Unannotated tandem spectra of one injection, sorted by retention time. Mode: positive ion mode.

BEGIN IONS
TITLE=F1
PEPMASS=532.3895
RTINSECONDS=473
97.1001 13
123.1198 14
132.1006 22
137.1050 23
170.0946 17
175.1323 12
176.1387 22
177.1268 16
187.1404 17
208.8231 12
215.1357 11
222.8865 15
233.1729 18
242.2845 11
254.1312 14
278.1453 26
285.8428 14
337.7577 13
341.2193 14
365.1924 13
366.1960 11
368.2645 15
369.3525 16
375.2823 11
377.2952 13
394.0849 12
408.2023 21
419.2321 13
468.7945 15
472.3088 14
489.2987 18
529.3299 29
530.3322 12
530.5425 16
530.7944 13
532.3845 100
END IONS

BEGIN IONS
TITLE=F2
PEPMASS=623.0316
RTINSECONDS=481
131.9615 10
167.9394 8
189.1720 8
245.9403 9
246.9202 9
263.9531 9
274.9325 11
289.9422 12
291.9450 10
292.6893 8
311.9476 13
351.9642 17
352.9424 8
353.9579 25
354.9670 8
360.7618 11
383.3392 10
393.9689 31
394.9722 9
413.9778 9
414.0511 8
415.9730 17
416.9635 10
434.0007 8
455.9853 25
457.9949 13
475.9972 43
477.9935 47
478.9934 13
540.0051 100
540.0852 8
541.0099 20
558.0132 27
559.0177 11
599.1768 9
623.0320 99
END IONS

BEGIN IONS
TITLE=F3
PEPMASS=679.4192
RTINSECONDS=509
171.1046 5
184.0739 7
191.1428 6
208.1372 5
252.9665 4
264.2622 7
267.1242 7
268.1421 4
296.2606 5
323.1971 6
331.1959 4
353.2658 18
409.1388 4
416.1691 8
429.7990 5
435.1981 4
472.2399 5
473.2448 4
482.1317 5
490.2404 6
491.2700 4
493.2246 5
495.2442 7
496.2684 5
511.0416 4
539.0287 5
551.3323 5
585.4034 5
607.3814 7
631.4116 4
637.3898 4
664.4607 5
676.4172 10
677.4013 5
677.4465 4
679.4190 100
END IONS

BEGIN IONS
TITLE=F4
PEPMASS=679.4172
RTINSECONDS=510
97.1040 2
108.0524 2
115.0514 2
126.0544 3
149.1380 2
156.9303 1
163.1134 2
184.0719 4
186.0787 2
203.1402 2
224.8764 2
267.1226 4
268.1273 3
282.2814 2
323.1798 3
324.1840 3
379.2456 3
414.1437 2
415.1760 1
415.2245 2
416.1804 2
433.1832 3
434.1878 2
457.3520 2
465.3423 1
472.2409 2
479.4160 2
483.1387 2
487.1246 1
550.5256 2
639.8008 2
643.3353 2
664.5578 2
677.3934 3
677.7722 2
679.4177 100
END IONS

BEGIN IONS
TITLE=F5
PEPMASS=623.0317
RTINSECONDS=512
105.9879 10
118.0019 11
125.9951 9
133.0643 9
186.0137 10
221.1184 10
228.9698 11
229.9193 11
267.1567 10
267.9435 14
269.9517 10
289.9443 11
291.9415 9
292.2744 10
315.9570 9
331.9553 9
351.9597 11
354.9518 10
361.8990 11
391.9689 11
393.9712 33
412.0003 11
413.9728 14
439.4174 12
447.0676 11
455.9850 27
475.9954 13
477.9890 40
495.9889 14
540.0074 100
540.0970 10
541.0106 24
558.0190 19
558.4553 10
559.9971 10
623.0299 76
END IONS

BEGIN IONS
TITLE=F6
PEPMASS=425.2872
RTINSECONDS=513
77.0048 8
97.0609 10
105.0710 10
109.9806 12
146.0638 8
149.0289 8
173.1440 13
175.1535 10
176.1440 7
184.0741 7
189.0052 4
193.0935 12
195.1708 8
203.1204 5
204.9945 6
205.1169 9
275.2060 5
279.0877 4
280.3012 6
292.3015 7
300.2911 5
314.0800 7
314.3866 10
325.3289 8
326.3056 17
328.1316 7
348.1906 5
351.2836 7
353.1900 7
367.1478 6
369.1196 6
371.2883 6
425.2881 100
END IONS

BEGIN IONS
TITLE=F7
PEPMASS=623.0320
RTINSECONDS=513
84.0456 10
93.0686 9
158.1604 8
184.0698 8
212.9134 7
227.8882 8
242.1609 7
245.9414 7
255.1051 8
266.1698 7
289.9398 10
312.9361 8
329.9595 11
349.9601 13
351.9662 15
354.0086 8
368.3514 9
373.9587 19
392.2602 8
393.9736 7
395.9697 7
397.3792 7
413.9705 10
415.9650 18
435.9655 7
458.0156 8
459.1309 7
475.9889 17
477.0036 9
477.9904 29
525.4407 7
539.1068 7
540.0049 80
558.0187 22
602.0219 9
623.0308 100
END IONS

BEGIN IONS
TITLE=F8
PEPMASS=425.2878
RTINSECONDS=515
83.0716 3
103.0937 3
117.1053 3
121.1012 3
131.9545 3
135.0852 3
144.0551 1
159.0212 2
179.1884 3
184.0704 4
207.1432 3
225.1030 2
230.1203 2
281.3038 2
298.1660 2
300.7390 3
309.2756 2
322.3491 1
326.3063 5
331.2139 2
332.1733 2
343.1863 2
353.2610 3
372.1506 2
376.3383 2
378.2845 2
380.4061 2
381.1974 1
418.1259 3
422.0127 2
423.2346 2
425.2886 100
END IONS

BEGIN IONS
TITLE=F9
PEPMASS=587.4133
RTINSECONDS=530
103.0372 9
111.0506 16
153.0525 14
156.1370 9
161.0611 12
163.0932 12
171.1125 11
180.0997 11
184.8876 11
189.0080 10
189.1194 11
189.1419 15
203.1007 10
205.1740 13
214.1248 10
216.1338 11
217.1226 11
234.0634 10
244.1404 10
245.1706 10
268.2789 13
271.1093 10
271.1878 11
283.2681 10
284.1819 10
295.8845 11
317.1862 12
344.2624 10
417.2121 11
419.2692 11
422.2594 16
441.8252 10
518.8502 10
585.3857 12
585.4805 10
587.4103 100
END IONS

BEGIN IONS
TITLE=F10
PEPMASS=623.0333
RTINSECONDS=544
99.0808 8
100.9855 7
115.0900 7
184.0712 16
186.9668 7
227.1331 7
241.9418 7
274.9361 8
280.1519 11
287.9478 9
290.9269 11
291.9396 12
303.1160 8
327.2398 8
331.9543 23
332.9352 12
351.9645 9
354.0093 7
354.9439 7
362.1984 7
387.3318 7
393.9709 7
411.9832 9
415.9740 12
455.6541 7
455.9893 20
457.9866 9
475.9911 11
477.9907 8
478.9906 11
540.0049 69
541.0068 16
558.0131 21
579.3983 8
620.2635 7
623.0322 100
END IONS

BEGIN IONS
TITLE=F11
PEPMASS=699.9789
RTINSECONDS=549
99.0808 9
104.1075 10
117.0903 10
133.0874 14
136.0853 10
140.0678 10
175.1319 14
183.9456 9
184.0748 100
186.1266 36
206.1433 11
233.1738 9
242.2787 9
244.1660 13
261.2538 9
275.2326 9
283.2593 9
297.1477 9
310.1925 9
354.1848 9
361.2718 10
372.8953 11
389.2483 18
415.1887 8
419.3019 9
448.2835 11
457.3951 10
553.5154 9
559.4192 8
562.5454 10
563.5071 26
605.5522 29
606.5568 9
639.4497 8
698.2115 9
699.9824 9
END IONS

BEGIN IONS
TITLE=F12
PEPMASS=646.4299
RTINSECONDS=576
79.0683 8
95.0874 6
121.0162 6
131.0294 6
159.0757 8
175.1276 6
188.1812 6
196.0248 6
199.1459 6
207.1361 6
210.0809 6
216.0937 8
234.1491 33
235.1586 7
241.1035 6
249.1183 7
262.1425 11
264.2678 19
280.1557 12
280.2013 7
281.1598 7
282.2782 8
296.1622 7
322.1644 6
429.6971 6
475.2829 6
477.2541 6
534.3040 13
538.7764 8
586.4033 10
586.4949 6
587.0413 7
587.4069 10
629.4069 7
644.4306 10
646.4331 100
END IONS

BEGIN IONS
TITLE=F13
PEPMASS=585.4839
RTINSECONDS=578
98.0941 7
111.0465 8
111.0842 6
123.0385 7
138.9760 5
148.1858 7
149.1189 8
152.1147 7
157.0825 7
175.0274 5
175.0695 8
175.1300 11
209.0792 7
210.1095 6
217.1315 6
235.1292 6
252.2654 6
259.0992 6
264.2699 5
265.2791 12
296.1926 5
303.2282 11
311.2614 6
323.0280 9
369.3226 6
371.3194 8
378.7994 6
416.3196 7
417.1069 6
419.2491 6
423.3252 6
551.9500 7
583.3186 7
583.4104 6
583.5027 7
585.4849 100
END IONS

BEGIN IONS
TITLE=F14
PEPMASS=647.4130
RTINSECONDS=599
87.0423 13
124.9374 10
157.1246 9
175.9724 11
200.1171 10
205.0912 9
235.1348 14
242.2979 12
252.2690 10
262.2215 9
264.2683 100
264.3112 10
265.2819 19
281.1371 12
282.1390 11
282.2810 27
291.2523 10
293.2096 10
303.3300 9
306.1303 9
311.1206 10
339.2939 9
342.6967 11
361.6682 9
449.1967 11
463.3701 11
475.2705 10
476.2744 9
539.3407 10
584.0141 11
587.3802 17
630.6624 11
632.6429 21
644.4819 12
644.7681 11
645.4882 30
END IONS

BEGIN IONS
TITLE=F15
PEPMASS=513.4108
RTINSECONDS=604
102.0910 3
105.0710 4
109.1151 4
111.0841 4
119.9555 4
123.0758 4
123.1177 6
133.0850 4
157.0997 4
208.1659 5
256.2686 6
269.1358 4
275.1664 4
283.2592 8
284.2741 4
294.7878 3
309.2826 4
311.2909 4
336.2216 4
337.9003 4
354.8170 7
367.1973 4
391.1192 3
401.2337 5
403.2296 5
408.8027 5
438.2347 4
455.3944 5
457.2831 5
458.2914 4
469.3113 4
494.2140 5
494.4941 5
511.4077 3
511.8867 4
513.4132 100
END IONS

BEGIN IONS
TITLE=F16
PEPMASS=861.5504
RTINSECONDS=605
87.0429 6
149.0598 9
157.1171 6
219.1793 8
259.2556 6
415.1755 99
416.1784 31
417.1811 7
471.2399 78
472.2402 18
473.2443 8
527.2996 100
528.3041 35
529.3114 11
563.2273 39
564.2335 9
581.2372 51
582.2388 14
583.3631 12
584.3539 8
619.2925 30
620.2910 10
637.2999 32
638.3073 12
675.3544 21
675.4714 7
676.3539 13
693.3632 21
695.3574 9
731.4163 15
731.4778 6
731.8073 6
732.4160 8
733.4209 11
800.5148 7
861.5543 10
END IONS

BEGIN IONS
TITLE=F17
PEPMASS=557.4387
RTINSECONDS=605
190.1711 12
211.0698 6
219.1718 10
230.1535 12
236.1389 10
244.1509 12
251.0384 9
253.0929 12
253.8968 11
257.2654 10
265.2755 11
270.2816 7
280.2479 11
288.2341 10
311.2995 11
311.3241 8
321.1511 10
325.1676 8
325.3289 6
344.3252 11
347.1306 11
391.2844 6
399.3232 11
445.2411 9
458.3049 7
483.2977 9
515.3105 7
518.4062 8
554.3757 8
554.4412 8
554.4927 9
554.5579 8
555.3594 18
555.4434 11
555.5464 7
557.4375 100
END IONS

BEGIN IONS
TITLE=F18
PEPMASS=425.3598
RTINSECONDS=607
202.1016 7
214.2176 6
240.0926 5
255.1747 4
256.1823 6
275.0376 5
279.9483 6
280.0880 4
282.2713 5
337.2755 5
338.3753 8
377.2951 5
381.3330 3
387.2406 9
407.2749 6
412.1193 4
422.3759 3
422.4331 4
425.3605 100
END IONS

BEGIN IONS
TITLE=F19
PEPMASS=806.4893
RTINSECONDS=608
88.0503 12
114.0832 13
117.0922 27
120.9613 11
145.1043 13
146.9816 17
175.1333 28
184.0735 100
185.0832 15
186.1250 11
215.1497 10
247.1135 13
273.2139 10
285.9991 11
389.2577 12
390.2417 11
391.3391 11
415.1769 41
416.1759 30
425.4086 10
471.2388 28
472.2480 26
473.2368 13
520.5193 14
527.2996 27
528.2970 13
563.1198 12
605.5427 22
619.2980 13
689.6608 10
719.5494 11
731.4258 17
732.3984 17
747.4861 12
764.4933 11
803.5291 13
END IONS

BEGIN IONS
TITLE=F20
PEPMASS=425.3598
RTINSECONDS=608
95.0844 5
112.1130 8
121.1020 7
132.1075 5
135.0852 6
141.1330 6
146.0661 4
175.1139 4
179.0021 4
185.0767 5
192.1582 5
200.1986 5
201.0489 5
213.1106 3
291.1063 4
315.1270 4
335.3435 5
335.3690 5
371.1540 4
382.3353 4
385.1741 3
407.3071 3
414.1638 5
423.3243 4
425.3600 100
END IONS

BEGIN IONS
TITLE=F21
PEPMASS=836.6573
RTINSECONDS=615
115.0748 11
125.0573 11
131.0332 12
159.1392 11
184.0728 100
185.0847 9
189.0760 12
227.9330 9
247.1135 12
256.9624 14
261.1761 10
264.2725 14
288.1663 10
305.9771 13
306.0014 9
317.1344 9
324.1429 8
352.2190 9
426.2987 10
479.4113 11
497.2851 12
523.4099 10
536.1429 10
540.1780 9
607.4028 12
608.4271 13
629.4095 9
645.6361 11
721.4861 10
751.4516 9
755.9922 9
756.9818 11
778.6343 9
832.6882 11
834.6643 10
836.6638 53
END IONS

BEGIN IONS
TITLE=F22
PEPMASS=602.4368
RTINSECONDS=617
90.9596 10
163.1134 10
175.1113 11
188.1288 10
204.1812 9
207.0630 17
208.0683 11
215.1293 12
216.0575 10
225.0736 27
226.0105 11
227.1004 10
227.1266 10
242.2833 11
261.1827 10
271.1089 11
321.2435 10
376.1703 14
378.1857 13
396.3572 11
416.2824 11
421.2451 13
427.3170 10
446.3279 11
487.3044 11
488.2908 15
489.3009 12
490.3145 56
491.3118 14
501.3319 10
542.5232 10
599.4875 10
599.5508 10
600.4188 34
600.5901 10
602.4372 100
END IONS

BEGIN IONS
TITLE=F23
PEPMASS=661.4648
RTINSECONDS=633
95.0875 10
99.1262 9
108.0814 11
131.0336 15
142.0532 11
155.1065 12
175.1324 10
193.0190 12
195.1001 10
209.1652 11
252.2714 13
253.2764 11
282.2766 11
290.1813 10
308.2348 14
309.1568 12
334.2017 12
344.3252 10
344.3695 13
405.2195 15
412.7252 10
415.3017 11
440.2094 12
452.2692 13
467.3740 17
489.3587 36
489.4495 15
492.3641 10
508.3665 14
511.1539 12
544.5951 11
551.3299 12
592.4900 10
658.6321 10
659.3527 13
661.4653 100
END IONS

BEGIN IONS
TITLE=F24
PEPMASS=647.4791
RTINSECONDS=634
133.1192 10
136.1267 10
151.1620 10
177.1107 8
177.1663 9
181.0209 10
209.0844 11
244.1661 10
250.2607 10
252.2663 13
253.2697 10
263.2361 10
263.8945 10
264.2686 100
265.2654 10
269.2789 8
282.2786 24
335.1613 9
335.2246 18
389.2928 10
406.3084 9
412.3451 12
432.2457 9
446.9871 9
478.2672 9
485.5547 9
503.3497 10
507.3626 11
517.3605 9
603.5237 9
607.3863 9
632.4951 9
632.6280 10
644.4444 12
644.5150 9
645.5177 12
END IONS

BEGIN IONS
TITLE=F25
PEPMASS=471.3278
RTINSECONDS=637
129.1247 9
130.1205 6
161.0384 10
218.9188 9
250.0096 10
260.1687 14
260.9549 10
262.8755 10
287.7349 5
293.0906 9
297.3052 8
310.3079 8
326.3086 9
329.1738 9
332.2061 7
333.2180 9
337.7580 8
338.9280 6
351.9920 7
381.1549 11
413.2060 6
427.4246 5
429.3830 9
430.3103 9
452.9333 9
453.2930 10
466.0615 8
468.3516 9
469.2210 11
469.3148 11
469.3556 7
471.3264 100
END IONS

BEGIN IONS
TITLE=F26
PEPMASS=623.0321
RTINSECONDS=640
76.0555 12
125.0109 14
125.9942 17
212.9108 12
215.1414 12
224.9900 15
264.2654 28
265.2726 12
289.9379 21
310.0176 13
311.7385 13
353.9544 21
361.3211 12
386.2484 12
393.9763 39
397.9188 12
411.9830 15
413.9826 17
416.9445 13
455.9845 19
465.7530 14
469.3593 14
476.0004 22
477.9901 25
478.9962 17
540.0043 65
541.0121 18
558.0201 34
618.9470 17
619.3541 14
619.4424 12
619.6078 12
620.3740 14
620.5306 16
621.4288 21
623.0316 100
END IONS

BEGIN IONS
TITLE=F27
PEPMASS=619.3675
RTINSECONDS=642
98.9819 16
162.0921 16
182.9737 17
189.1612 20
232.9244 24
236.2502 18
256.8705 15
267.9406 15
274.9359 17
290.0084 17
290.9429 19
291.9112 16
311.9471 26
329.1699 16
352.9514 15
355.2182 17
367.1978 16
371.9747 15
393.9646 22
415.9598 21
455.9964 23
475.9980 31
477.9846 32
502.4996 20
531.2809 16
540.0059 100
540.0798 19
541.0018 17
558.0198 51
559.0276 16
573.3903 27
583.6451 16
616.5379 17
616.5873 21
617.5044 16
619.3666 83
END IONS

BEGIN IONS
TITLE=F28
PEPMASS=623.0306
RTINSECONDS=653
81.0852 13
125.9904 33
185.9538 13
207.1401 14
227.1324 14
236.2333 12
270.0036 13
274.9319 16
312.9568 13
323.1022 16
331.9609 21
336.9761 12
341.3618 13
351.9634 13
354.0381 12
371.9699 15
393.9722 22
396.9666 16
413.9742 15
415.9747 19
455.9836 20
457.9852 16
475.9925 18
477.9867 50
479.4243 15
535.9679 13
540.0046 66
541.0178 26
542.0128 14
558.0172 26
567.3208 12
592.4021 13
620.3689 16
621.3710 16
621.5296 13
623.0311 100
END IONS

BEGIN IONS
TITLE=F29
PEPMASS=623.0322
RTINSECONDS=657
87.9963 16
146.0925 17
230.9260 15
248.9136 18
250.9469 19
264.2640 25
268.2949 18
289.9743 17
291.1910 19
301.2010 18
308.2275 20
310.0030 16
312.0082 17
332.9997 17
335.3071 17
336.9519 18
341.3584 17
342.3581 17
349.9770 17
351.9692 24
352.9377 34
393.9773 19
413.9762 22
416.9672 15
465.3385 16
475.9921 34
477.9835 40
540.0043 91
553.3954 17
558.0078 17
619.3631 24
619.5552 16
620.3778 38
621.3697 19
621.4128 30
623.0323 100
END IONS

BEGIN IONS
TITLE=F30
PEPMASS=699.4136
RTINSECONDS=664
85.0673 10
87.0470 21
133.9853 14
138.1287 14
149.0457 12
149.1283 8
155.0087 10
157.1295 12
164.0082 9
177.0394 13
184.0729 49
185.1308 11
208.1026 9
229.1472 12
261.1794 9
264.2696 9
265.2721 9
277.3203 9
283.1671 9
292.3047 9
316.2359 9
335.0960 11
336.2906 10
383.1247 11
520.5035 10
521.5198 10
532.2838 11
547.3072 11
557.9522 11
579.5308 8
605.5504 12
636.5715 8
655.3807 8
676.4322 9
678.4200 9
699.4153 100
END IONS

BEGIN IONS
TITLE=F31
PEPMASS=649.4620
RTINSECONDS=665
116.0705 20
136.1197 20
139.0787 14
173.8664 16
184.8926 15
185.8101 18
193.1208 14
211.0896 15
212.0583 19
221.1476 16
262.2547 39
264.2685 95
265.2686 27
266.2812 15
280.2663 19
282.2744 24
283.2839 14
304.1680 15
322.1688 16
332.1438 15
487.5013 18
535.3170 21
536.3505 15
537.3459 20
537.4045 16
538.3513 15
538.5848 14
588.5339 14
589.4950 14
598.5770 15
603.5919 14
646.6147 27
647.3187 17
647.4424 90
647.5152 28
649.4628 100
END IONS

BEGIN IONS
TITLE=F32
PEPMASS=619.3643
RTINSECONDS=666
82.9465 12
125.0061 12
125.9904 12
146.9152 12
191.9596 15
210.9106 18
227.9929 12
264.1560 13
269.0016 13
289.9472 19
291.9333 12
309.3311 16
310.9926 14
322.7770 14
331.9482 14
333.9453 12
374.0275 13
395.9625 13
477.8150 15
477.9888 65
496.0001 13
508.1105 14
539.8358 13
540.0086 100
541.0070 13
557.4588 12
558.0152 52
558.0646 14
559.0183 15
573.3635 29
606.1293 13
616.5698 25
617.3340 12
617.4302 16
617.5631 19
619.3682 61
END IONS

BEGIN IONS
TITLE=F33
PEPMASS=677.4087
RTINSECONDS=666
96.0899 20
169.0925 11
175.1321 12
196.2049 17
220.9614 16
249.1737 15
252.2678 27
264.1528 14
290.1402 13
292.1954 17
327.2279 16
329.1004 10
335.2339 11
386.2551 13
419.3130 16
450.4018 13
495.2654 10
508.3166 13
524.4242 19
534.5145 12
563.4259 16
565.5181 11
576.5002 14
588.9717 16
607.3975 11
608.3875 12
616.6230 11
619.5932 13
621.3956 11
621.4402 17
631.4010 19
631.7253 11
675.4372 14
675.6150 13
675.6589 15
677.4064 100
END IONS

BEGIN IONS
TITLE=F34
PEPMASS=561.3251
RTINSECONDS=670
87.0460 10
90.9767 12
135.1130 8
177.0953 14
211.0932 9
223.0113 12
223.0914 11
247.0513 12
261.8965 8
263.2655 8
264.2683 10
281.2874 12
282.2777 16
283.2643 9
285.1275 14
309.3211 8
309.3491 9
310.3091 20
312.9853 11
318.9888 10
343.1864 9
365.1812 11
410.0883 13
457.2756 11
459.2885 12
515.3228 20
517.3974 15
519.2665 9
523.4105 10
531.4636 12
558.3613 9
558.5022 8
558.5492 8
559.3810 40
559.5186 100
561.3229 51
END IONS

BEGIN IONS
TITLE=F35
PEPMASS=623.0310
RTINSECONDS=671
112.1131 18
157.1995 15
181.1497 18
202.0878 17
225.1092 15
227.9845 17
258.2390 24
264.2696 17
265.2805 18
268.9795 15
270.9751 15
288.0181 19
307.9524 16
311.9489 17
329.8409 15
329.9627 16
341.2119 16
352.9699 17
385.1785 17
393.9730 23
394.9857 15
396.9502 19
408.3434 15
475.9922 17
477.7336 18
477.9837 53
536.8852 18
540.0087 100
541.0064 17
556.7188 21
558.0208 34
558.0798 16
619.3576 22
621.3687 34
621.4456 18
623.0329 79
END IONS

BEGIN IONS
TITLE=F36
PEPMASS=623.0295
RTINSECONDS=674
99.1122 14
168.0061 15
193.0961 14
204.9772 15
239.1138 15
262.2505 14
264.2628 14
269.9416 16
270.9354 16
283.8766 14
290.0117 16
316.9256 14
331.0038 15
331.9546 38
345.9609 16
353.9410 14
353.9651 13
371.9777 13
373.9663 14
391.9744 16
417.2561 15
475.9945 23
477.9893 33
491.3937 16
493.2771 18
540.0012 100
555.4897 16
558.0187 17
580.4881 18
581.3601 14
586.0090 16
619.3773 23
620.1727 15
620.3674 21
621.3721 13
623.0281 68
END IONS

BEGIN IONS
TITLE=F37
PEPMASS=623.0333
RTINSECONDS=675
168.0013 21
175.0389 27
185.9487 21
221.1185 27
239.9574 24
245.9279 21
248.9771 22
259.9829 30
262.2504 30
269.9976 23
271.1485 23
282.1481 27
282.2830 26
289.9358 26
297.2707 26
310.0069 24
322.3279 22
323.2490 21
331.9536 43
332.9457 23
393.9669 47
402.9983 24
412.0271 22
422.9895 25
455.9929 27
476.0004 52
477.9898 92
540.0046 85
558.0198 51
559.0117 22
567.2888 25
589.4797 22
604.6438 22
620.3691 37
621.3796 28
623.0335 100
END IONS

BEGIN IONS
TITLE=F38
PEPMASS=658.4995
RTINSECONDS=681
192.1333 13
211.0754 15
226.0757 14
239.2094 10
291.2148 12
308.1857 19
309.1880 13
311.0223 11
317.9953 12
370.2354 12
373.2287 11
379.2398 12
399.2435 13
432.2336 12
434.2734 14
459.2711 11
477.3420 15
494.2269 12
513.3130 10
531.8527 14
533.4814 10
544.3571 14
546.3735 43
547.3887 20
549.3388 18
564.5075 16
576.5008 15
601.4521 11
601.5139 10
603.4265 10
615.0006 13
622.4025 13
655.4797 11
656.4903 33
656.5823 17
658.4992 100
END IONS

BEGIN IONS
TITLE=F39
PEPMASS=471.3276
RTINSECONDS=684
97.1020 8
172.0548 11
185.8969 12
203.0522 10
264.2660 9
266.0560 11
272.1178 15
293.0834 10
329.1799 10
332.2599 6
345.2735 6
369.2529 9
381.8299 9
383.3269 11
394.0847 9
427.3212 9
434.3313 5
435.3842 9
451.3771 9
466.0136 6
469.3366 9
469.3823 16
469.4658 7
471.3284 100
END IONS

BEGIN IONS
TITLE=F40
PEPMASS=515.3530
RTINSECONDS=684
102.0909 14
143.0879 10
144.8696 15
178.1520 9
192.1305 9
196.8599 12
247.1134 10
250.2513 12
257.2715 13
259.7933 12
260.1555 10
283.2625 25
284.2585 10
284.2954 10
337.8175 10
360.9802 13
363.7842 11
381.7950 13
399.7996 11
404.7234 13
410.2690 9
426.8077 10
429.3989 9
431.2380 11
441.1979 9
443.2965 10
445.2469 12
469.3137 18
469.3625 9
471.2938 12
481.2847 12
487.3611 12
500.5041 10
512.4215 10
512.5145 16
515.3535 100
END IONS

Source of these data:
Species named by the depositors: Homo sapiens
Instrument: maXis
Study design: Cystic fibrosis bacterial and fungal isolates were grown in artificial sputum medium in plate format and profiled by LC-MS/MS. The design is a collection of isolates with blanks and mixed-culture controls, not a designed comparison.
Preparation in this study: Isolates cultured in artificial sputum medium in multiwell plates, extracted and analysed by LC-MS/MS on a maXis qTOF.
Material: culture
Medium: artificial sputum medium
Study: CF Strains ASM Media
Tags: Cystic Fibrosis, isolates, pathogen
